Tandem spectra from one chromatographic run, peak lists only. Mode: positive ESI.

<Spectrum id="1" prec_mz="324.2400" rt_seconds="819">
<mz_array>151.0696 175.1103 194.1221 197.1125 198.1089 199.1139 202.8630 204.8803 222.1242 226.0670 235.1295 237.0625 239.1665 242.1002 264.2658 281.1172 284.1512 309.1583</mz_array>
<intensity_array>31.3 35.8 26.9 31.3 67.1 26.9 29.8 34.3 28.3 31.3 26.9 35.8 58.2 31.3 38.8 100.0 92.5 43.3</intensity_array>
</Spectrum>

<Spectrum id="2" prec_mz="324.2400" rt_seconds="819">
<mz_array>81.0691 83.0541 101.0361 184.1084 195.1753 220.0990 243.8945 266.1815 267.0147 267.1699 268.0175 284.2948 284.3038</mz_array>
<intensity_array>62.0 77.5 68.2 55.8 80.6 55.8 80.6 77.5 62.0 62.0 71.3 50.1 100.0</intensity_array>
</Spectrum>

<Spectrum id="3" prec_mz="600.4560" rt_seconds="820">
<mz_array>81.0739 85.1030 101.0617 103.0775 123.1154 133.0947 183.8567 193.1619 217.2079 235.1713 240.0969 415.2517 473.4390 509.3406 541.4529 541.4988 576.5724 581.4412</mz_array>
<intensity_array>32.9 57.5 38.4 39.7 27.4 100.0 37.0 65.8 31.5 53.4 46.6 28.8 34.3 34.3 27.4 34.3 30.1 32.9</intensity_array>
</Spectrum>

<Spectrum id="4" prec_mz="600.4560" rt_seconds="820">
<mz_array>89.0663 121.1074 133.0883 176.0965 178.1149 192.1093 196.1323 222.1389 245.1606 261.1461 289.2879 371.2504 415.2595 432.2272 455.3095 487.3924 519.9772 557.2682</mz_array>
<intensity_array>75.6 67.3 100.0 48.3 46.2 54.6 44.1 58.8 50.4 50.4 44.1 96.7 75.6 67.3 60.9 65.1 67.3 46.2</intensity_array>
</Spectrum>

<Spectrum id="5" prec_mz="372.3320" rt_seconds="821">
<mz_array>73.0489 123.0791 134.1026 167.9952 177.1636 202.1597 226.1059 231.1217 250.9809 266.9995 267.0107 268.0065 271.1306 274.0579 324.9942 343.0847 346.8655 355.0725</mz_array>
<intensity_array>30.2 5.2 8.5 6.1 6.3 5.8 5.8 5.5 10.2 100.0 25.5 34.6 9.9 7.7 6.1 5.5 6.3 32.0</intensity_array>
</Spectrum>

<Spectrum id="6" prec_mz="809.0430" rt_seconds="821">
<mz_array>96.0824 115.0791 123.0779 281.1819 365.3250 405.2328 447.2974 528.3632 563.3758 575.4672 591.5316 673.4870 687.6293 711.6143 733.4638 755.6570 764.6168 792.6199</mz_array>
<intensity_array>46.1 100.0 40.1 40.1 36.1 40.1 42.1 54.1 56.1 46.1 44.1 54.1 66.2 56.1 58.1 48.1 40.1 52.1</intensity_array>
</Spectrum>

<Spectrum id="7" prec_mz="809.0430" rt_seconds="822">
<mz_array>117.0928 151.1568 197.1527 222.1852 231.1174 315.2440 348.1907 432.1047 437.3058 475.4611 611.6437 624.4591 631.0894 637.9484 727.6472 773.7344 796.3458 809.0511</mz_array>
<intensity_array>10.7 9.9 11.6 8.2 8.2 8.2 12.0 11.6 9.0 11.6 12.0 10.3 9.4 8.6 9.4 21.5 11.6 100.0</intensity_array>
</Spectrum>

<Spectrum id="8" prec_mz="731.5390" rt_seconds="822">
<mz_array>69.0372 215.1373 316.0546 375.2044 377.2113 447.3024 456.3145 517.4499 546.4542 625.6071 660.3588 662.4023 669.5944 669.6161 671.5468 679.8988 707.2108 709.9469</mz_array>
<intensity_array>29.8 37.3 35.8 88.1 35.8 64.2 35.8 28.3 28.3 100.0 29.8 74.6 31.3 35.8 64.2 44.8 38.8 35.8</intensity_array>
</Spectrum>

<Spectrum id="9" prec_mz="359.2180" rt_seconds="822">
<mz_array>111.0466 118.0513 123.1127 125.1354 155.0673 272.2366 281.1337 319.0668 319.1174 324.9793 324.9994 325.9924 326.9666 339.8931 341.0250</mz_array>
<intensity_array>48.6 75.7 54.0 67.6 56.7 78.4 70.2 100.0 51.4 86.4 62.1 51.4 97.3 48.6 64.8</intensity_array>
</Spectrum>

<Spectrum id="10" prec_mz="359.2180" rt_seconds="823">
<mz_array>91.0554 100.0503 126.0981 149.1344 177.0582 188.0173 205.1702 218.0992 255.1167 255.1714 277.1934 301.1897 316.2529 319.0583 324.2853 325.0002 326.9610 344.2294</mz_array>
<intensity_array>77.6 49.0 38.8 42.8 38.8 38.8 100.0 38.8 44.9 38.8 42.8 51.0 40.8 93.9 61.2 69.4 46.9 69.4</intensity_array>
</Spectrum>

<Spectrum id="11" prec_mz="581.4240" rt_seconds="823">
<mz_array>100.1087 110.0567 181.1278 242.1980 251.9391 260.1718 282.2783 283.2859 284.2929 291.1656 297.2905 299.3019 307.3144 326.3325 375.2328 499.4007 499.9526 546.5410</mz_array>
<intensity_array>25.4 26.7 32.1 40.1 29.4 32.1 28.0 32.1 28.0 28.0 100.0 26.7 56.1 44.1 58.8 26.7 26.7 33.4</intensity_array>
</Spectrum>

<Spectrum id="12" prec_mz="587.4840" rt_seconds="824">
<mz_array>117.0702 125.0206 135.0891 137.1390 174.0929 303.2065 336.3610 346.2648 349.3236 454.3322 493.9688 539.3730 569.5304 570.4551</mz_array>
<intensity_array>45.6 35.1 36.8 100.0 35.1 40.3 47.4 35.1 71.9 43.8 35.1 31.6 36.8 45.6</intensity_array>
</Spectrum>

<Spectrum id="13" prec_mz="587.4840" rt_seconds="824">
<mz_array>97.1005 145.1003 197.0813 231.2138 248.1943 266.1341 349.1870 389.3811 399.2311 436.2898 459.3655 471.4203 490.3616 497.3917 500.4994 510.3822 542.5138 569.5081</mz_array>
<intensity_array>41.9 41.9 100.0 55.8 51.2 62.8 60.5 46.5 83.7 41.9 51.2 86.0 46.5 41.9 41.9 46.5 48.8 97.7</intensity_array>
</Spectrum>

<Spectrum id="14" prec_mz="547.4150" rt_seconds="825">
<mz_array>111.1178 127.1484 131.0899 163.1621 191.1867 195.1790 274.0866 305.1279 306.1426 307.1117 351.2474 394.0524 434.3122 484.3429 485.4169 487.3171 488.3735 547.4190</mz_array>
<intensity_array>9.5 11.3 11.7 11.3 14.0 13.5 11.7 9.0 9.0 9.5 26.6 11.3 19.8 9.0 11.7 16.2 17.6 100.0</intensity_array>
</Spectrum>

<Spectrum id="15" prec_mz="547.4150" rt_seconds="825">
<mz_array>83.0836 163.1479 193.0191 212.2153 248.2080 251.1745 259.0774 351.2675 365.2574 380.2312 438.2813 485.4584 487.4248 495.3046 506.2964 529.4627 532.4099</mz_array>
<intensity_array>16.9 16.1 15.4 100.0 16.1 40.0 15.4 13.8 18.4 19.2 15.4 30.0 13.8 23.1 15.4 13.8 15.4</intensity_array>
</Spectrum>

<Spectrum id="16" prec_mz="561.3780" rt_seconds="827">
<mz_array>111.1127 151.0973 151.1112 151.1467 231.1738 247.0351 263.2083 301.2726 319.2177 339.2112 347.2909 379.2757 393.1808 439.7956 454.1145 497.4430 520.3814 543.4768</mz_array>
<intensity_array>46.2 46.2 56.4 48.7 61.5 46.2 64.1 46.2 64.1 64.1 46.2 46.2 53.9 92.3 51.3 100.0 69.3 61.5</intensity_array>
</Spectrum>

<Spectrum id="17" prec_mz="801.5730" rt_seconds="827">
<mz_array>129.0581 143.1076 266.1341 448.3806 449.7997 464.2882 521.7727 532.6863 678.4589 689.5585 701.0300 702.0805 735.5828 739.5624 741.5470 760.4841 783.6675 801.5781</mz_array>
<intensity_array>34.5 25.9 34.5 28.7 28.7 35.9 61.7 27.3 28.7 34.5 28.7 38.8 28.7 33.0 34.5 27.3 27.3 100.0</intensity_array>
</Spectrum>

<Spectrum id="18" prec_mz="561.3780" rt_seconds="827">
<mz_array>85.0697 177.1668 191.1839 218.1959 237.1905 249.1405 315.2212 352.2485 354.9380 365.2339 430.2480 439.8216 447.4052 448.2671 495.9752 499.4899 507.4780 514.4970</mz_array>
<intensity_array>37.0 30.2 46.6 28.8 30.2 24.7 24.7 26.0 27.4 24.7 24.7 100.0 24.7 26.0 35.6 27.4 27.4 28.8</intensity_array>
</Spectrum>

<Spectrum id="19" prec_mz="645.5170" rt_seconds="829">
<mz_array>85.1059 95.0848 152.1567 177.1084 257.1001 283.2677 283.3047 309.1939 311.2942 311.3069 428.0396 447.2872 473.4253 532.4880 545.4711 564.9449 581.5324 601.5204</mz_array>
<intensity_array>72.1 51.2 95.4 51.2 60.5 58.1 53.5 67.4 93.0 100.0 93.0 76.7 55.8 86.1 79.1 55.8 51.2 65.1</intensity_array>
</Spectrum>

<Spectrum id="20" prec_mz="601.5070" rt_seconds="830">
<mz_array>133.0933 141.1643 165.1269 191.1313 212.2519 274.2284 392.2875 521.3834 561.5169 583.5124</mz_array>
<intensity_array>70.2 48.6 62.2 59.5 48.6 81.1 73.0 67.5 100.0 54.0</intensity_array>
</Spectrum>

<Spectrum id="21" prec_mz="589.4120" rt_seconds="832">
<mz_array>99.0846 151.1006 174.0519 205.2066 370.2757 387.2116 405.3129 435.2747 495.4217 505.2537 571.5231 576.2670 589.4194</mz_array>
<intensity_array>16.7 7.5 7.9 12.9 7.9 7.5 10.4 11.2 20.0 9.2 13.7 7.5 100.0</intensity_array>
</Spectrum>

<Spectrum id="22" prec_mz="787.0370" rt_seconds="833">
<mz_array>124.0859 159.1129 167.1033 253.1940 390.3540 415.3491 505.4367 515.4241 544.3929 701.4933 724.9450 727.6072 787.0381</mz_array>
<intensity_array>7.0 4.4 5.8 4.9 6.3 4.6 4.4 4.4 4.4 4.4 4.9 5.1 100.0</intensity_array>
</Spectrum>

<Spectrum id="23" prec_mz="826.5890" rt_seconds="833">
<mz_array>117.0932 157.1045 175.1304 185.1268 235.1701 325.2512 335.3213 498.0734 505.3309 525.3359 623.3894 653.6188 678.4585 680.4774 781.6335 808.5408 816.0641 826.5966</mz_array>
<intensity_array>33.8 54.9 42.3 49.3 88.8 33.8 31.0 32.4 29.6 77.5 35.2 33.8 35.2 29.6 29.6 39.4 28.2 100.0</intensity_array>
</Spectrum>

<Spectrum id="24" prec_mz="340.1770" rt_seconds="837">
<mz_array>165.0464 177.1142 186.1006 200.1546 225.1411 267.0920 268.0167 268.1116 301.0716</mz_array>
<intensity_array>36.0 72.0 42.0 100.0 38.0 36.0 38.0 36.0 36.0</intensity_array>
</Spectrum>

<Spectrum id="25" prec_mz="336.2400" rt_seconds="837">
<mz_array>69.0731 107.0818 115.0539 131.0877 161.1324 171.1737 179.1029 189.1320 224.1346 233.1199 266.2591 320.2403 323.1728 334.3273 336.2435</mz_array>
<intensity_array>34.6 40.4 75.0 34.6 34.6 38.5 53.8 55.8 38.5 42.3 42.3 42.3 100.0 36.5 53.8</intensity_array>
</Spectrum>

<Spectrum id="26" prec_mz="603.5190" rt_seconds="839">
<mz_array>83.0869 111.1164 117.0877 127.1509 133.1014 193.0871 241.1653 249.1532 293.2133 319.2119 333.2171 393.0028 431.2435 474.4195 488.4050 515.3011 574.3367 585.3964</mz_array>
<intensity_array>83.3 52.8 55.5 80.6 52.8 94.4 63.9 100.0 66.6 69.5 72.2 66.6 52.8 58.3 69.5 55.5 55.5 55.5</intensity_array>
</Spectrum>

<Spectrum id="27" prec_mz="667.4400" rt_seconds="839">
<mz_array>111.1189 125.1286 178.1725 203.1464 211.1775 217.0527 295.0820 302.1908 356.9354 375.9794 383.2737 402.0518 410.2498 475.4525 487.4957 649.9421 651.5298 667.4398</mz_array>
<intensity_array>56.9 30.8 64.6 52.3 66.2 38.5 32.3 41.5 56.9 38.5 29.2 36.9 33.8 32.3 32.3 35.4 36.9 100.0</intensity_array>
</Spectrum>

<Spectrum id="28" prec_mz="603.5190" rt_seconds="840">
<mz_array>71.0542 104.1064 123.1223 239.2004 263.1344 336.2218 370.2691 389.3409 432.3842 441.2567 539.3747 562.3811 586.5684</mz_array>
<intensity_array>38.1 38.1 100.0 38.1 28.6 28.6 28.6 47.6 38.1 38.1 30.2 57.1 28.6</intensity_array>
</Spectrum>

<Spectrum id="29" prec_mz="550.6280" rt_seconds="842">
<mz_array>203.0468 249.0771 294.1927 328.2129 352.2104 363.1845 383.1140 414.9768 468.9421 469.3853 523.2697 533.4910 550.6252</mz_array>
<intensity_array>9.7 7.4 15.5 8.2 8.2 8.6 10.9 8.9 7.0 7.4 7.4 7.0 100.0</intensity_array>
</Spectrum>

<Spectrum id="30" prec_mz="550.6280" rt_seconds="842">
<mz_array>109.1040 117.0896 124.0685 124.0826 192.1156 209.1180 237.1911 248.1642 277.1629 281.0992 294.1282 428.3910 434.9972 453.7247 461.4002 533.4056 543.8046 550.6301</mz_array>
<intensity_array>4.8 4.8 4.8 4.5 5.9 4.1 4.8 4.5 4.1 7.5 5.0 7.5 5.7 4.8 10.2 6.6 5.4 100.0</intensity_array>
</Spectrum>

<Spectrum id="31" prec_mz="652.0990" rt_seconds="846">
<mz_array>139.1463 223.2013 277.2654 291.2251 349.1828 387.2384 410.2775 421.3375 438.3038 496.3301 541.5084 545.7548 554.3854 597.0272 620.5176 621.1252 634.6015 641.9363</mz_array>
<intensity_array>58.5 58.5 73.2 56.1 78.0 100.0 92.7 63.4 65.9 61.0 68.3 70.8 70.8 56.1 58.5 70.8 61.0 82.9</intensity_array>
</Spectrum>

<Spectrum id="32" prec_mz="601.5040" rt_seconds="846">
<mz_array>107.0882 117.9753 122.1055 178.1162 179.1827 283.2551 311.3079 376.3152 415.2413 431.2497 472.2399 474.4492 491.2359 497.4199 541.5320 583.5415 584.5632 601.5107</mz_array>
<intensity_array>5.5 7.8 7.2 6.6 5.5 5.8 6.0 5.8 13.2 5.8 6.0 16.4 6.9 10.6 6.9 7.2 10.1 100.0</intensity_array>
</Spectrum>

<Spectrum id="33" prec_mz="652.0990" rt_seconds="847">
<mz_array>150.1097 265.2598 409.2706 409.7711 438.2800 447.2613 496.8297 499.3732 503.3494 525.8408 551.3253 553.2686 553.5325 570.9444 587.5527 589.5610 607.5815 612.4241</mz_array>
<intensity_array>100.0 21.3 22.9 25.4 42.6 24.6 44.3 23.8 26.2 38.5 20.5 22.1 33.6 30.3 24.6 25.4 21.3 38.5</intensity_array>
</Spectrum>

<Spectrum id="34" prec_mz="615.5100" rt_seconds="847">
<mz_array>133.0854 134.0958 207.0619 262.1353 268.3006 300.0629 332.3123 348.2788 357.2393 401.2316 414.9720 448.3562 538.4218</mz_array>
<intensity_array>50.0 50.0 62.5 37.5 100.0 60.4 58.3 50.0 83.4 41.7 50.0 58.3 56.3</intensity_array>
</Spectrum>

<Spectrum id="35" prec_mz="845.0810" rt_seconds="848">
<mz_array>143.0677 175.1244 185.1212 186.1233 213.1496 222.2229 370.3091 436.3740 502.4683 546.1384 601.3928 647.5072 656.4689 756.1468 790.9387 829.0507 839.5374 845.0803</mz_array>
<intensity_array>1.0 0.9 1.5 1.1 1.3 1.2 1.5 1.6 1.3 1.0 1.1 2.2 1.2 1.1 1.0 0.9 1.2 100.0</intensity_array>
</Spectrum>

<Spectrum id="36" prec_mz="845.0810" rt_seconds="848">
<mz_array>131.0639 214.1339 251.0767 274.1983 364.2760 366.2819 405.2435 486.3771 585.5280 603.4070 604.4200 687.5921 698.4929 724.3571 726.0009 757.0977 785.0441 845.0793</mz_array>
<intensity_array>1.0 1.2 0.9 1.0 1.1 1.4 1.0 1.0 1.6 2.2 3.3 1.1 4.7 1.0 1.0 1.2 1.1 100.0</intensity_array>
</Spectrum>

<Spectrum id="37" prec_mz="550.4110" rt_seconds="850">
<mz_array>111.0808 116.0620 209.1545 225.1718 252.1032 259.1718 263.0448 267.1191 280.1072 311.8943 378.2652 485.2880 515.4777 550.4125</mz_array>
<intensity_array>26.7 100.0 28.0 30.7 24.0 46.7 30.7 26.7 26.7 28.0 32.0 30.7 26.7 37.1</intensity_array>
</Spectrum>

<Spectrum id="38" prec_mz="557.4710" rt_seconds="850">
<mz_array>177.1569 279.1100 319.0872 372.2405 386.0385 459.1543 529.2132 540.4623 557.4690</mz_array>
<intensity_array>45.0 40.5 47.2 72.0 42.7 45.0 49.5 67.5 100.0</intensity_array>
</Spectrum>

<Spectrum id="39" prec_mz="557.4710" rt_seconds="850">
<mz_array>100.1169 133.0872 177.1052 280.1102 296.1858 302.0029 307.2756 313.1064 333.2222 391.2208 408.3006 443.4675 478.3809 496.2283 547.0037</mz_array>
<intensity_array>38.0 38.0 50.0 46.0 100.0 40.0 54.0 48.0 36.0 72.0 36.0 40.0 48.0 40.0 44.0</intensity_array>
</Spectrum>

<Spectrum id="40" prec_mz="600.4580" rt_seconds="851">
<mz_array>109.1096 177.1219 219.1278 219.1834 225.1605 229.0448 263.2007 312.1851 403.3436 416.2505 447.2426 555.3508 558.4755 561.7726 573.4837</mz_array>
<intensity_array>43.1 51.0 37.3 35.3 35.3 70.6 35.3 39.2 35.3 41.2 100.0 54.9 82.4 35.3 39.2</intensity_array>
</Spectrum>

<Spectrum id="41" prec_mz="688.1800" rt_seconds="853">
<mz_array>101.0839 123.0847 221.0890 223.0782 224.0700 266.2202 283.0561 290.2625 345.0173 356.0722 371.1192 430.0948 431.0904 432.0831 432.0975 446.1711 460.4303 500.3390</mz_array>
<intensity_array>36.2 43.4 86.8 28.9 27.7 37.4 53.0 37.4 36.2 60.3 49.4 28.9 64.3 100.0 66.3 86.8 33.8 39.8</intensity_array>
</Spectrum>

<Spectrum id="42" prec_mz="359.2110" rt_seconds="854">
<mz_array>73.0501 105.0715 149.0932 187.0097 188.0212 211.1506 260.1048 319.0774 324.1979 325.9890 341.0164 342.0184 359.2121</mz_array>
<intensity_array>100.0 76.7 86.7 70.0 60.0 60.0 66.7 76.7 66.7 63.4 80.0 66.7 80.0</intensity_array>
</Spectrum>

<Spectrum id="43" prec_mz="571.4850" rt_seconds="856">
<mz_array>89.0595 133.0893 317.2213 372.2314 381.3194 571.4800</mz_array>
<intensity_array>25.0 34.7 30.5 26.3 25.0 100.0</intensity_array>
</Spectrum>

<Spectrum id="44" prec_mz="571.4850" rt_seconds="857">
<mz_array>89.0570 90.0670 133.0898 133.1086 226.2307 267.2680 281.0702 307.1494 369.1878 372.2230 404.3939 498.5037</mz_array>
<intensity_array>40.0 42.2 100.0 44.4 64.5 44.4 60.0 44.4 57.8 44.4 53.4 42.2</intensity_array>
</Spectrum>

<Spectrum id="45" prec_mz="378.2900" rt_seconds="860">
<mz_array>187.0909 192.0838 193.1016 196.1177 209.0729 292.8198 293.1415 329.3322 333.1927</mz_array>
<intensity_array>95.6 57.8 100.0 77.8 51.1 60.0 68.9 75.6 40.0</intensity_array>
</Spectrum>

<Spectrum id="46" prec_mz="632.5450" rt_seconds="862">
<mz_array>137.1410 205.1069 241.0956 259.1589 280.2659 359.3393 550.9921 562.3409 584.9169 587.5435 601.1861</mz_array>
<intensity_array>55.5 52.8 100.0 69.4 58.3 69.4 50.0 58.3 58.3 55.5 72.2</intensity_array>
</Spectrum>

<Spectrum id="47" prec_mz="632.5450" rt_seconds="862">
<mz_array>101.0623 258.9657 332.1616 337.7155 402.2205 409.2619 433.3104 532.4805 534.4319 571.5482 573.5229 597.4613 615.3553 632.5479</mz_array>
<intensity_array>20.5 22.7 33.0 25.0 21.6 51.1 22.7 31.8 27.3 23.9 21.6 20.5 23.9 100.0</intensity_array>
</Spectrum>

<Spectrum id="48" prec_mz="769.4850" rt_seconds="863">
<mz_array>114.0618 277.2143 283.2538 394.7862 469.3535 503.3974 536.2914 557.4543 612.2750 612.3998 657.5790 665.5939 686.9227 725.4590 727.0847 732.9589 736.4511 769.4822</mz_array>
<intensity_array>37.1 33.9 37.1 32.3 29.1 29.1 37.1 33.9 29.1 29.1 33.9 41.9 32.3 100.0 29.1 29.1 30.7 32.3</intensity_array>
</Spectrum>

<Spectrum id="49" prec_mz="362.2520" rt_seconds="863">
<mz_array>130.0180 274.1546 288.0585 289.1259</mz_array>
<intensity_array>73.1 80.7 92.3 100.0</intensity_array>
</Spectrum>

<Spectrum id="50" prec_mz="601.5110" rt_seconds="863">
<mz_array>82.0754 99.0358 122.0517 123.0415 164.0752 171.0012 204.1286 205.1898 315.1224 351.2346 414.3797 487.4581 489.3127 501.4569 583.4745 590.0836</mz_array>
<intensity_array>51.2 48.8 65.9 43.9 80.5 43.9 100.0 56.1 43.9 92.6 58.5 48.8 43.9 58.5 43.9 53.6</intensity_array>
</Spectrum>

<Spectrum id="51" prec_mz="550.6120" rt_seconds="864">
<mz_array>153.0490 189.1271 233.1288 283.2728 383.1633 403.2790 440.2075 474.3060 531.3862</mz_array>
<intensity_array>44.5 48.9 100.0 48.9 46.7 44.5 60.0 42.2 40.0</intensity_array>
</Spectrum>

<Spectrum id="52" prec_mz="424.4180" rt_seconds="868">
<mz_array>97.0940 116.1147 120.0426 133.0905 163.0797 233.0430 256.2680 383.2046 383.3989 409.1765</mz_array>
<intensity_array>41.3 41.3 56.5 45.7 43.5 39.1 43.5 100.0 47.8 45.7</intensity_array>
</Spectrum>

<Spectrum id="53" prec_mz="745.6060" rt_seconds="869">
<mz_array>117.0964 173.1230 333.2774 373.3555 384.2144 418.0257 459.4163 506.8439 547.4805 563.6000 575.5215 600.5099 600.9123 632.5480 633.5070 670.4168 704.9852 723.9218</mz_array>
<intensity_array>36.4 53.0 45.5 74.3 37.9 34.9 30.3 51.5 42.4 28.8 50.0 36.4 36.4 36.4 40.9 100.0 30.3 30.3</intensity_array>
</Spectrum>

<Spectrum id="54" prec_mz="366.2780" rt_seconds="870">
<mz_array>94.0324 151.0751 163.1429 175.1427 219.1045 236.1665 255.0862 267.1227 326.9579 347.1888</mz_array>
<intensity_array>37.0 100.0 35.2 33.3 37.0 40.7 37.0 72.2 42.6 37.0</intensity_array>
</Spectrum>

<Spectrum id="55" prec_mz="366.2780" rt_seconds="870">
<mz_array>119.0811 179.0735 189.0571 193.1268 199.0032 205.2008 211.1004 221.1118 239.0910 253.1437 263.1365 274.2170 286.1155 307.0980 325.2787 348.1859</mz_array>
<intensity_array>69.7 57.6 66.7 78.8 75.8 57.6 69.7 72.7 54.5 60.6 60.6 66.7 97.0 69.7 72.7 100.0</intensity_array>
</Spectrum>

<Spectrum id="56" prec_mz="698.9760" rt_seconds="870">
<mz_array>95.0863 287.1870 309.1939 352.7484 389.2823 415.2226 427.3031 448.4823 457.3919 460.2904 464.8968 541.4421 559.5128 602.4943 615.3698 615.4125 682.5408 698.9855</mz_array>
<intensity_array>6.6 4.0 9.5 5.7 6.4 4.4 4.0 5.3 4.0 4.2 4.4 8.1 4.4 5.5 4.4 8.8 4.2 100.0</intensity_array>
</Spectrum>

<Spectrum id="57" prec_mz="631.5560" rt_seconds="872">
<mz_array>200.1491 209.0899 219.1013 237.1022 355.1991 375.2970 389.2521 501.4558 588.3859 631.5648</mz_array>
<intensity_array>5.0 9.3 9.3 5.0 5.6 5.9 5.0 5.0 5.3 100.0</intensity_array>
</Spectrum>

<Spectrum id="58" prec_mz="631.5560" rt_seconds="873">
<mz_array>151.1495 208.1747 299.2887 337.2485 386.0275 404.8755 405.3131 425.2712 466.4384 501.4768 561.6259 563.1577 569.5722 585.1832 590.2350 609.4076 631.5648</mz_array>
<intensity_array>4.5 10.8 5.8 5.2 6.3 4.3 5.8 5.8 4.5 7.2 4.9 4.3 4.0 4.5 4.0 8.3 100.0</intensity_array>
</Spectrum>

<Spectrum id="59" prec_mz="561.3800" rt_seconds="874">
<mz_array>195.0601 227.1022 275.1422 288.1588 381.3258 430.2575 439.7921 439.8121 453.1779 459.2786 521.4353</mz_array>
<intensity_array>58.8 61.8 88.2 100.0 61.8 97.1 55.9 67.6 94.1 73.5 58.8</intensity_array>
</Spectrum>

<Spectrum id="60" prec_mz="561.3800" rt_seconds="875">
<mz_array>137.1320 333.1674 370.3383 389.3543 393.3349 480.9861 521.4317 544.3173 561.3772</mz_array>
<intensity_array>25.9 25.9 20.7 18.6 24.8 19.7 20.7 18.6 100.0</intensity_array>
</Spectrum>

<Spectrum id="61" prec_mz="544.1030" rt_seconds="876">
<mz_array>107.0730 217.0784 283.0533 301.1741 487.2319 503.3979</mz_array>
<intensity_array>45.5 40.9 50.0 54.6 63.7 100.0</intensity_array>
</Spectrum>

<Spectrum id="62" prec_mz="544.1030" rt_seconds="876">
<mz_array>283.0533 337.1619 356.2977 415.2652 504.4083 527.3832 535.0507</mz_array>
<intensity_array>59.5 51.3 56.8 89.2 100.0 51.3 67.6</intensity_array>
</Spectrum>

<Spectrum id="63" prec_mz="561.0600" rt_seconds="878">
<mz_array>271.2151 300.1330 333.0673 454.3106 520.4052 520.4529</mz_array>
<intensity_array>61.8 58.8 100.0 53.0 55.9 88.2</intensity_array>
</Spectrum>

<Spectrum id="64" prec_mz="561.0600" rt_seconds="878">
<mz_array>109.1074 239.0277 277.1863 433.2568 448.2765 519.4485 520.4290 520.4536</mz_array>
<intensity_array>100.0 21.4 28.6 26.2 22.6 40.5 22.6 21.4</intensity_array>
</Spectrum>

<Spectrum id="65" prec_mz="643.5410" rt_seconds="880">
<mz_array>107.9649 133.0873 177.1066 240.1349 265.1753 392.0709 571.3198 622.9155</mz_array>
<intensity_array>41.7 47.9 37.5 45.8 54.1 64.6 39.6 100.0</intensity_array>
</Spectrum>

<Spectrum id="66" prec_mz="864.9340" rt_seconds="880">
<mz_array>244.1582 291.2148 339.2087 355.2977 416.9559 465.7786 573.5226 622.4453 659.0141 670.4140 688.2276 761.6387 819.6282 824.2620 837.5942</mz_array>
<intensity_array>52.6 50.0 50.0 52.6 81.6 47.4 55.3 47.4 57.9 63.2 57.9 55.3 100.0 57.9 65.8</intensity_array>
</Spectrum>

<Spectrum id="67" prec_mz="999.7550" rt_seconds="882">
<mz_array>189.0326 333.1752 361.2828 372.1043 510.9753 531.1219 589.4365 631.3723 701.1583 891.8940 999.7504</mz_array>
<intensity_array>5.4 5.4 5.4 6.0 5.4 5.4 5.4 23.3 8.6 7.2 100.0</intensity_array>
</Spectrum>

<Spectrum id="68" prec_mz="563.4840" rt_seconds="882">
<mz_array>149.1394 304.2259 367.8218 441.8045 482.9511 521.3906 522.4425 536.2841 546.2422</mz_array>
<intensity_array>47.6 23.8 50.0 100.0 23.8 39.3 22.6 28.6 34.5</intensity_array>
</Spectrum>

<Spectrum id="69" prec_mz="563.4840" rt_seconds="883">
<mz_array>177.1075 327.3372 395.2409 411.0699 431.2480 439.8086 441.8014 518.3522 522.4425 546.5241</mz_array>
<intensity_array>19.3 18.4 16.5 34.9 17.4 33.0 100.0 16.5 17.4 18.4</intensity_array>
</Spectrum>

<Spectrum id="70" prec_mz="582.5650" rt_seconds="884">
<mz_array>89.0665 199.1573 281.2975 282.2796 282.3015 299.3037 300.3091 429.0168 467.7835 480.2143 537.5171 537.5360 538.5287 538.5496 543.5590 544.4550 554.3343 554.3552</mz_array>
<intensity_array>15.6 8.1 62.9 74.8 14.0 100.0 25.9 7.8 7.5 10.3 16.2 55.0 12.5 28.8 7.5 11.2 8.6 13.8</intensity_array>
</Spectrum>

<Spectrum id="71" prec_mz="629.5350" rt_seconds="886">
<mz_array>149.1301 178.1173 193.0936 222.1463 287.1060 319.3096 413.1966 477.3389 584.1069</mz_array>
<intensity_array>54.1 48.7 100.0 81.1 67.5 78.4 62.2 48.7 48.7</intensity_array>
</Spectrum>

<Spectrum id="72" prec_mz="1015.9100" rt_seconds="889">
<mz_array>354.3277 463.3849 519.4415 520.4398 520.4699 521.7785 618.4297 721.4070 740.7133 932.7409 958.3577</mz_array>
<intensity_array>5.6 9.2 100.0 22.2 13.8 3.7 4.1 3.3 3.3 3.8 3.1</intensity_array>
</Spectrum>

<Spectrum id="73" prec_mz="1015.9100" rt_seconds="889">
<mz_array>517.4458 519.4359 519.4670 520.4296 520.4489 535.2725</mz_array>
<intensity_array>5.1 100.0 14.5 9.4 27.8 7.8</intensity_array>
</Spectrum>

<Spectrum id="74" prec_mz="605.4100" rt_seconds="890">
<mz_array>87.0500 471.1812 512.3267 520.4290 548.3311 559.4284 570.4708 570.4984 605.4017</mz_array>
<intensity_array>16.1 15.3 15.3 16.1 16.1 15.3 22.9 19.5 100.0</intensity_array>
</Spectrum>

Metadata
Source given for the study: cover crops
Preparation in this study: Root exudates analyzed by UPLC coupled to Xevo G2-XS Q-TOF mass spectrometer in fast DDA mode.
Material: root exudate
Title: CoverCrop RootExudates LCMS/MS DDA
Repository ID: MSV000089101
